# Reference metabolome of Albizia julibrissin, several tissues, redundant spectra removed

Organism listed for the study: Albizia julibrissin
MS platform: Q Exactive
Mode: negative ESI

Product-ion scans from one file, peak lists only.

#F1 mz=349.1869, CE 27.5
59.013:999 71.013:715 89.023:658 101.023:483 113.023:287 119.034:246 85.028:193 161.045:118 349.187:95 187.134:82 179.056:79 173.045:76 73.028:72 83.012:55 134.036:51 95.013:48 87.008:46 58.005:44 72.992:43 143.034:43 193.050:43 57.033:40 160.016:35 55.018:32 175.040:31 135.044:30 99.008:29 131.034:29

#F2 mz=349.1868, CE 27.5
59.013:999 71.013:866 89.023:683 101.023:472 349.187:396 113.023:335 119.034:308 85.028:218 161.045:186 73.028:112 187.133:106 134.036:76 193.050:72 173.045:69 179.055:66 143.034:60 95.013:56 70.028:51 175.039:49 83.013:44 99.008:44 87.008:40 131.034:35 160.016:34 57.033:32 72.992:31 70.032:29 58.005:28

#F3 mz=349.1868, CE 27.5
59.013:999 71.013:772 89.023:617 101.023:418 113.023:336 119.034:275 349.186:235 85.028:216 161.045:169 187.133:102 173.045:82 99.044:80 73.028:77 134.037:66 160.016:66 95.013:57 193.050:57 175.039:56 72.992:55 83.013:52 143.034:48 179.056:45 99.007:41 87.007:38 58.005:36 57.033:33 55.018:30 93.034:29

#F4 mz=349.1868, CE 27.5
59.013:999 71.013:794 89.023:619 101.023:474 113.023:317 349.186:241 119.034:227 85.028:210 161.045:101 73.028:90 187.133:79 134.036:70 173.044:67 179.055:66 175.039:59 95.013:58 72.992:54 160.015:52 83.012:50 193.050:48 57.033:42 87.008:38 143.034:38 99.008:37 135.044:33 58.005:31 55.017:30 159.029:25

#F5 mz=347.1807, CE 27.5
309.208:999 291.196:519 59.013:485 194.232:224 278.151:218 71.996:200 105.902:185

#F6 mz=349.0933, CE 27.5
173.045:999 134.036:906 160.016:865 193.050:843 349.093:787 175.039:644 93.033:276 149.060:225 133.029:220 132.021:174 71.013:81 111.044:71 59.013:65 155.034:62 334.070:59 177.019:49 137.024:48 179.034:44 135.044:43 161.021:38 178.026:38 194.053:38 67.018:35 174.048:32 117.034:30 176.043:30 105.034:21 109.028:21

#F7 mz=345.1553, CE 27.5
59.013:999 119.086:534 327.145:313 163.075:286 71.013:283 345.156:235 85.028:188 101.023:184 89.023:160 103.039:138 73.028:135 119.034:63 137.096:43 58.005:36 72.992:36 55.018:29 328.147:27 83.013:26 57.033:24 181.086:24 81.033:22 127.039:22 165.091:22

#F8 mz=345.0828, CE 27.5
139.039:999 97.028:142 71.049:97 345.083:60 140.043:35 163.040:29 95.049:26 83.013:21

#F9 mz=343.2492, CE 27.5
343.249:999 225.149:218 171.102:168 193.123:157 99.080:96 243.161:71 211.134:34 293.214:30 69.033:22 69.880:20 121.101:20 125.096:19 137.096:19 83.049:18 325.239:17 97.065:13 59.013:12 194.126:12 165.128:11 172.105:10 175.113:9 226.153:9 127.112:7 149.133:7 111.081:6 267.054:6

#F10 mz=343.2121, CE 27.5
343.213:999 239.129:773 221.118:308 201.113:257 171.102:223 134.036:217 129.091:183 325.203:165 155.107:158 315.051:124 71.013:112 165.018:105 83.049:104 211.134:104 141.091:100 95.049:91 177.127:76 271.154:74 59.013:72 213.113:69 123.081:67 307.193:56 229.144:55 240.132:54 127.075:50 255.160:50 203.107:48 121.029:46

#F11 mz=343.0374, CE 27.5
59.013:999 201.025:728 159.014:77 202.027:47 157.035:45 228.797:26 63.996:25 286.707:25 303.984:25 117.003:23

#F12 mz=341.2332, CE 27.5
341.233:999 171.102:456 84.020:149 225.149:119 193.123:74 97.065:68 59.013:61 243.160:61 97.028:56 71.013:45 89.023:43 99.044:29 101.023:21 119.086:20 172.105:20 291.196:20 119.034:18 179.056:17 211.134:17 125.096:16 135.080:13 69.033:12 113.023:12 221.119:11 127.112:10 151.113:10

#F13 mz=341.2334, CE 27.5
341.233:999 225.149:297 193.123:187 97.065:149 243.160:125 171.102:118 211.134:43 84.020:38 59.013:36 69.033:31 125.096:26 89.023:23 226.154:20 83.049:19 253.144:18 291.196:18 99.044:16 71.013:15 175.112:15 165.128:14 221.118:14 137.096:11 194.127:11 97.028:10 305.211:10 119.034:9 197.154:9 323.224:9

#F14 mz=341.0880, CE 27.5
135.044:999 179.034:713 59.013:60 89.023:53 71.013:42 136.048:35 134.037:27 180.038:26 91.054:21

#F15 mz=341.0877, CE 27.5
135.044:999 179.034:895 59.012:113 71.013:80 341.085:77 89.023:71 136.048:44 134.036:43 180.038:39 161.024:38 101.023:33 113.023:28 119.034:23

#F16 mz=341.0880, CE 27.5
135.044:999 179.034:856 59.013:138 71.013:112 89.023:101 101.023:44 134.037:39 180.038:38 119.034:33 113.023:32 136.048:31

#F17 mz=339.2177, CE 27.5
125.096:999 127.076:897 139.076:645 252.137:430 71.013:298 72.020:197 99.080:166 268.131:157 199.133:151 167.107:122 183.012:110 59.013:107 97.065:103 111.080:97 321.207:95 339.215:85 109.065:82 125.060:68 57.033:65 289.181:49 84.020:48 153.091:48 163.112:47 73.028:44 126.100:44 85.028:43 171.066:41 321.120:34

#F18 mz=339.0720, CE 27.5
135.008:999 153.018:640 91.018:530 339.072:236 109.028:150 57.033:35 136.010:34 137.024:31 154.022:23

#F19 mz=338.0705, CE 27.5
191.055:999 192.059:731 188.071:539 105.000:364 119.049:261 232.061:164 266.050:153 93.033:129 85.028:109 94.037:77 145.028:72 87.007:55 173.045:53 193.060:51 120.053:42 112.003:38 120.012:38 59.013:34 174.048:32 86.032:31 189.075:30 163.039:28 164.043:28 117.034:26 111.044:24 71.013:21 127.039:20

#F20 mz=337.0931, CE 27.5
191.055:999 85.028:80 93.033:77 192.059:32 119.049:29 163.039:29 173.045:28 87.008:24

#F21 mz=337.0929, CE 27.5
191.055:999 93.033:76 85.028:71 119.049:32 192.059:30 163.039:26 173.045:26 87.007:21

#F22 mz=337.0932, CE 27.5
191.056:999 93.033:72 85.028:62 192.059:35 163.039:30 87.007:23 173.045:23 119.049:21

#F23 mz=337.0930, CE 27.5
191.055:999 93.033:187 119.049:72 85.028:69 173.045:61 163.039:60 87.008:58 111.044:39 192.059:36 67.018:28 59.013:26 127.039:20

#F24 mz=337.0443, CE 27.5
111.019:999 78.958:97 225.017:62 110.984:59 337.044:34

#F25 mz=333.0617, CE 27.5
165.019:999 137.023:394 197.045:341 97.028:124 121.029:117 301.035:49 93.033:33 166.022:31 109.028:29 77.038:24 83.013:21

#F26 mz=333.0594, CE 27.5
78.958:999 333.059:803 152.995:673 241.012:348 96.968:183 171.005:79

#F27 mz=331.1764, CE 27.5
71.013:999 101.023:699 85.028:496 161.045:419 59.013:415 113.023:412 73.028:361 83.013:178 99.008:145 159.029:103 331.176:101 55.018:100 95.013:93 57.033:65 89.023:61 143.034:46 87.008:40 72.992:34 97.028:27 125.023:26 75.007:21

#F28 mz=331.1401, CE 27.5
59.013:999 119.086:834 89.023:804 71.013:757 313.129:750 163.076:605 331.140:523 85.028:155 131.034:116 113.023:98 101.023:93 314.132:63 149.044:52 301.129:40 73.028:37 181.086:37 58.005:34 72.992:33 120.089:31 55.018:27 83.013:27 57.033:25 164.079:25 119.034:23

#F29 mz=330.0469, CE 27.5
330.047:999 270.026:374 168.030:226 150.055:202 112.003:155 186.040:146 138.019:137 124.003:122 184.024:122 68.997:120 198.040:98 99.008:91 96.992:89 122.060:88 110.024:87 226.035:87 312.110:78 68.013:77 140.034:76 127.003:63 124.039:62 126.019:60 159.029:57 242.030:57 96.045:55 157.013:54 122.024:46 71.013:45

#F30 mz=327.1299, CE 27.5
59.013:999 89.023:661 71.013:641 101.023:353 165.076:337 119.034:255 327.130:212 113.023:206 179.055:176 85.028:152 73.028:59 72.992:58 161.045:53 58.005:47 143.034:44 83.013:37 95.013:35 87.008:33 131.045:33 147.065:26 83.049:25 131.035:23 149.045:22 75.007:21
